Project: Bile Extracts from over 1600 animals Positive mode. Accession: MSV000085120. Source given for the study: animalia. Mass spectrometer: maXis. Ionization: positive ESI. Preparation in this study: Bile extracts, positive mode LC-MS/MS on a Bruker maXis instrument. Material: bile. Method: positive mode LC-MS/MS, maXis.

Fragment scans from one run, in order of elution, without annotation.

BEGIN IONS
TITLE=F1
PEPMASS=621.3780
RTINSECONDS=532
184.8927 4
216.9205 7
263.1916 11
269.9418 4
289.9425 4
290.9244 7
313.1775 100
314.1854 21
315.1823 7
331.9607 9
333.9507 5
340.3503 5
351.9547 8
352.0078 5
352.9438 7
353.9597 15
391.9737 5
393.9659 10
395.9727 8
413.9798 12
415.9219 6
415.9723 13
455.9745 12
457.9890 5
475.9963 10
477.9940 24
485.3601 5
539.8805 4
540.0061 59
541.0084 7
553.3885 41
554.3766 12
555.3878 5
558.0175 20
602.0229 5
619.4998 7
END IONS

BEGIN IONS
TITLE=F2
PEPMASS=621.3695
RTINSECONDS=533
168.0042 12
204.9654 18
212.9090 11
226.9539 18
288.9316 17
289.9420 18
290.8839 16
290.9344 12
311.2944 16
313.1838 100
314.1748 16
329.9532 13
331.9225 11
331.9519 17
351.9574 23
393.9681 58
413.9709 23
414.9736 14
415.9668 19
455.9803 40
457.9803 11
476.0050 29
477.9926 76
478.9955 14
483.3474 12
485.3539 15
539.9083 11
540.0055 89
541.0123 21
553.2573 11
553.3915 41
554.3893 22
555.3906 13
558.0256 39
602.0254 11
619.4561 28
END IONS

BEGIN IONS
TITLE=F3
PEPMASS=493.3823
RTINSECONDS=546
184.8943 2
223.1277 2
269.1351 34
270.1426 3
381.2579 93
382.2591 18
383.2763 3
493.3821 100
END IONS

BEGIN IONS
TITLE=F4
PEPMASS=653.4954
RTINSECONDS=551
102.0540 5
225.1071 7
267.1593 5
319.2280 9
339.2839 6
418.3388 5
535.3825 5
549.5019 5
585.4297 10
613.5804 4
633.4896 4
650.5191 9
651.4425 5
651.5264 12
653.4986 100
END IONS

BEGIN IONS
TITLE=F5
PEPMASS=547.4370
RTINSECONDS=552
177.0222 21
226.9507 25
231.1046 17
270.2184 26
270.2473 34
312.2877 16
417.3310 31
467.3485 16
545.3217 23
545.3815 48
545.4208 100
545.5216 22
END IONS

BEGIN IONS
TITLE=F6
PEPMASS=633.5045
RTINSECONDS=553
121.1089 5
134.9936 5
155.0270 6
158.9650 13
165.1309 5
179.0707 6
210.0758 5
223.1431 5
226.8995 6
226.9533 18
227.9487 4
249.1559 5
265.1404 4
293.2139 7
313.2815 8
319.2076 10
319.2355 7
320.2228 5
321.2123 7
321.2404 5
338.2766 5
349.1895 5
351.2731 5
362.9216 7
377.2608 11
433.3637 4
473.4045 5
477.4154 6
499.3706 14
527.4557 5
574.4539 4
616.4619 4
630.4585 7
631.4857 100
633.4971 72
END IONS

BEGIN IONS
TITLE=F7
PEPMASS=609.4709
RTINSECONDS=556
132.9865 6
135.0031 18
153.0510 7
195.0984 8
200.9533 64
209.1240 9
226.9624 8
246.2329 6
268.9313 5
277.2140 6
294.3311 5
310.3235 5
311.2751 5
313.2686 7
336.8952 6
336.9251 10
393.2966 5
440.2163 9
505.4007 7
607.5046 12
609.4770 100
END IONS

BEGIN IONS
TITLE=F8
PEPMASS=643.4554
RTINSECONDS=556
135.0045 15
158.9660 5
177.1290 5
193.9850 6
200.9534 10
208.9452 5
216.9207 8
218.9170 5
226.9489 5
244.9547 5
252.8098 5
270.9773 5
336.9013 7
362.8751 5
365.2406 9
366.2295 5
372.1407 6
387.1928 12
387.2154 10
388.2061 10
390.2868 5
404.9654 5
573.4554 5
602.3337 5
641.4869 6
641.5267 7
643.4540 100
END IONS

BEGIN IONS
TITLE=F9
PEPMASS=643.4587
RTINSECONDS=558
133.0920 8
158.9614 9
169.1452 5
174.9547 6
200.9584 7
216.9233 13
223.1314 6
226.9539 6
273.1772 5
291.2061 5
320.8545 5
329.1702 5
347.3171 6
365.2249 7
387.1867 9
387.2243 9
504.8675 5
573.4410 5
574.4584 7
640.4956 8
641.4490 11
641.4934 12
641.5541 6
643.4513 100
END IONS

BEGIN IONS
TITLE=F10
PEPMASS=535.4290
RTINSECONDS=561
96.0848 4
128.9574 4
158.9588 5
252.2667 13
253.2740 6
264.2278 13
264.2667 100
265.2340 5
265.2656 7
282.2698 11
417.3750 4
532.4438 4
533.4348 10
535.4286 26
END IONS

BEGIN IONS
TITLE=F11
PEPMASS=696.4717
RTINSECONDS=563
158.9660 7
200.9294 5
200.9524 10
216.9254 9
218.9259 5
226.9534 16
252.8718 4
287.1897 4
339.2239 4
352.9747 4
442.0984 4
559.3885 4
560.3593 9
560.5047 100
561.4564 51
561.5046 36
562.3359 5
562.4602 19
563.4515 6
END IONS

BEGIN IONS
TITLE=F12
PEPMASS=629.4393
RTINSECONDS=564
158.9450 9
158.9668 10
199.0570 6
200.9508 7
216.9214 7
226.9583 13
312.2572 5
324.9012 6
559.3562 8
560.3353 11
560.3860 12
560.4934 100
561.2890 9
561.4509 82
561.5078 43
562.4607 38
563.4136 7
627.4958 7
END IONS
